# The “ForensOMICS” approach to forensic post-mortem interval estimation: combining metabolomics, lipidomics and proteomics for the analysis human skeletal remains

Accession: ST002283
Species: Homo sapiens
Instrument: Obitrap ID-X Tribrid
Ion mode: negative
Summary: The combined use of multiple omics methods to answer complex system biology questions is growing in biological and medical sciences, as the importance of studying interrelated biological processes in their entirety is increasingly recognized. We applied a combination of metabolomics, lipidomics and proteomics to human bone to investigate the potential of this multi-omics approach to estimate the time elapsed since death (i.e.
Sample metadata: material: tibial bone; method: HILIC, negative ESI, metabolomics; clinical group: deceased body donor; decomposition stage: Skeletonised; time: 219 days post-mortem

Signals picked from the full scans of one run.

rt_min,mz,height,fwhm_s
2.01,916.476,1.1e5,9
2.01,625.448,1.1e5,12
2.01,926.557,9.7e4,6
2.01,760.473,9.1e4,5
2.01,365.216,8.9e4,6
2.01,473.322,7.3e4,5
2.01,920.449,6.5e4,3
2.01,621.416,6.5e4,16
2.01,924.508,6.3e4,9
2.01,1108.705,5.8e4,6
2.01,638.335,5.4e4,4
2.01,852.477,5.3e4,9
2.01,1161.704,4.9e4,6
2.01,740.527,4.8e4,4
2.01,887.500,4.7e4,7
2.01,910.491,4.4e4,7
2.01,1049.652,4.3e4,3
2.01,765.530,4.0e4,6
2.01,681.442,3.6e4,7
2.01,884.409,3.6e4,9
2.01,517.297,3.6e4,10
2.01,459.147,3.4e4,6
2.01,743.511,3.3e4,5
2.01,766.505,3.0e4,3
2.01,637.487,3.0e4,8
2.01,695.458,2.9e4,4
2.01,539.091,2.8e4,5
2.01,537.269,2.8e4,3
2.02,806.478,1.6e5,6
2.02,521.081,1.5e5,6
2.02,585.097,1.3e5,5
2.02,744.420,1.3e5,5
2.02,381.230,7.2e4,6
2.02,657.420,6.8e4,12
2.02,785.558,6.7e4,5
2.02,730.498,6.6e4,3
2.02,509.099,6.5e4,4
2.02,619.401,6.2e4,19
2.02,1040.534,6.1e4,5
2.02,365.229,5.6e4,17
